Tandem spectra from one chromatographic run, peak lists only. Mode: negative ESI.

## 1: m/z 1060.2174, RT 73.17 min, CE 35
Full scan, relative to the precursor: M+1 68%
[810.2400, 100%]; [811.2227, 41%]; [809.2628, 31%]

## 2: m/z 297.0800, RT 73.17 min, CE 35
[253.2753, 100%]; [182.0414, 6%]; [279.2643, 4%]; [183.0693, 4%]; [251.1544, 3%]

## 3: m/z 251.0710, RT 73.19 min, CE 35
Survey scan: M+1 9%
[223.0786, 100%]; [221.9844, 83%]; [208.1956, 56%]; [206.1769, 18%]; [195.0782, 15%];
[141.0066, 13%]; [173.0590, 12%]; [233.1809, 12%]; [209.1109, 12%]; [179.9929, 7%];
[224.2132, 4%]; [235.0912, 4%]; [180.9745, 3%]

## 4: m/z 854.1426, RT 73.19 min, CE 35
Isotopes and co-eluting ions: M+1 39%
[809.1758, 100%]; [603.0656, 80%]; [558.2571, 44%]; [559.1836, 33%]; [810.2211, 4%];
[557.0458, 2%]

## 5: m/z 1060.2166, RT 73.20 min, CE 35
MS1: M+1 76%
[810.2581, 100%]; [811.2048, 76%]; [809.2488, 23%]

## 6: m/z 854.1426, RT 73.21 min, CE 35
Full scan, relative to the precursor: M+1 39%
[603.0837, 100%]; [809.2582, 98%]; [810.2148, 81%]; [559.1927, 70%]; [558.1771, 58%];
[604.1985, 41%]; [560.2935, 19%]; [811.2963, 3%]

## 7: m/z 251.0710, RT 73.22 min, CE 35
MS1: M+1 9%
[208.1199, 100%]; [223.1805, 100%]; [207.1068, 82%]; [222.0262, 61%]; [224.1715, 28%];
[209.1318, 25%]; [206.0703, 15%]; [148.9870, 10%]; [180.0925, 9%]; [179.1712, 8%];
[181.0841, 6%]; [174.0077, 5%]; [225.0724, 5%]; [249.0471, 5%]; [165.1080, 5%];
[105.0974, 4%]; [195.0518, 4%]; [169.0787, 4%]

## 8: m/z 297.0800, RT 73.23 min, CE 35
[253.2495, 100%]; [182.0787, 6%]; [279.2468, 5%]; [251.2238, 3%]; [225.1222, 2%];
[182.9812, 2%]

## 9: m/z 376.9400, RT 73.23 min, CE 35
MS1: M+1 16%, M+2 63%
[251.1041, 100%]; [252.0887, 14%]; [332.1718, 13%]

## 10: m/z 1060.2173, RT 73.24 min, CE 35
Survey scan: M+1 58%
[810.2429, 100%]; [811.2183, 39%]; [809.2603, 28%]

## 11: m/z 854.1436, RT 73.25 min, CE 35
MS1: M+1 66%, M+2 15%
[809.2219, 100%]; [603.0997, 99%]; [810.2571, 74%]; [559.1874, 54%]; [558.1507, 53%];
[604.1646, 41%]; [560.2584, 15%]; [811.2558, 3%]

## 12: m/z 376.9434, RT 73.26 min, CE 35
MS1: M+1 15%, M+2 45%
[251.1244, 100%]; [332.1856, 11%]; [252.1032, 9%]

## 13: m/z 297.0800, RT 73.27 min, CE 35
[253.2297, 100%]; [279.1053, 9%]; [182.9803, 6%]; [182.0759, 5%]; [251.0741, 5%];
[261.9524, 2%]; [237.1621, 2%]

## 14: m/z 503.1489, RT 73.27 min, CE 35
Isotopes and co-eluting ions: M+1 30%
[251.1895, 100%]; [468.2382, 90%]; [252.1554, 80%]; [345.1914, 33%]; [242.1941, 33%];
[460.3480, 33%]; [436.1335, 27%]; [466.1891, 21%]; [494.7844, 11%]; [414.1584, 10%];
[354.7870, 9%]; [243.1645, 8%]; [374.2109, 8%]; [225.1176, 8%]; [262.1963, 7%];
[459.1101, 7%]; [486.3680, 6%]; [277.2304, 6%]

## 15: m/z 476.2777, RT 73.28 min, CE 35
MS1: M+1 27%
[279.2543, 100%]

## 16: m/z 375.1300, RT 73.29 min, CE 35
[331.2310, 100%]; [251.1483, 13%]; [357.3670, 3%]; [287.1933, 2%]

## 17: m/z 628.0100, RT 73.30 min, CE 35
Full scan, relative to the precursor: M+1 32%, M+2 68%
[377.0287, 100%]

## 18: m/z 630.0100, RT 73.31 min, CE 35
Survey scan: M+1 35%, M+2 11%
[379.0023, 100%]; [378.0994, 37%]; [377.0495, 32%]; [251.2470, 2%]

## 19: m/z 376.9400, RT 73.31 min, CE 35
[251.1120, 100%]; [252.0958, 12%]; [332.1838, 9%]

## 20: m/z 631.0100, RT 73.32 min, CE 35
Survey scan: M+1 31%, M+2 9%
[379.0000, 100%]; [379.9753, 38%]; [378.1473, 6%]; [377.1106, 2%]

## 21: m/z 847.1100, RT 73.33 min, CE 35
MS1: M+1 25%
[595.1442, 100%]; [596.1385, 32%]; [594.3495, 22%]; [593.1653, 5%]

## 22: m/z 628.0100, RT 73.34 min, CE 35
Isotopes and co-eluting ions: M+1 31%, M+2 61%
[377.0319, 100%]

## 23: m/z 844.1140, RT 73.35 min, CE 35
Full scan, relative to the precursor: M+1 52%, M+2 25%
[593.1555, 100%]

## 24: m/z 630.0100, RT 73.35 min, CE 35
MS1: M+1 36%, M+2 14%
[379.0219, 100%]; [378.1052, 43%]; [377.0444, 31%]

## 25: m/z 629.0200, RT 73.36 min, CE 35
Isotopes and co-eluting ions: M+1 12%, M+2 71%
[377.0316, 100%]; [378.0322, 16%]

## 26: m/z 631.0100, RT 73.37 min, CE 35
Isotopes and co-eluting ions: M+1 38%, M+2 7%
[379.0334, 100%]; [380.0648, 42%]; [378.3684, 12%]; [377.0320, 4%]

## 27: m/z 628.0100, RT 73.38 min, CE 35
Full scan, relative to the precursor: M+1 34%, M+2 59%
[377.0321, 100%]

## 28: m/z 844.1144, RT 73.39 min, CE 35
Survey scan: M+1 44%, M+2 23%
[593.1367, 100%]

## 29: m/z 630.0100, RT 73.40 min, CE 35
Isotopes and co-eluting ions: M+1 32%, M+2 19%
[379.0121, 100%]; [378.0515, 36%]; [377.0568, 30%]; [251.2137, 2%]

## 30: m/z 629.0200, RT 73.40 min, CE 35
[377.0137, 100%]; [378.1258, 15%]

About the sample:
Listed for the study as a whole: food metagenome, blank sample
Instrument: LTQ-FT (Thermo Fisher Scientific)
Sample: food: Cheese (Parmesan); organism: food metagenome
Data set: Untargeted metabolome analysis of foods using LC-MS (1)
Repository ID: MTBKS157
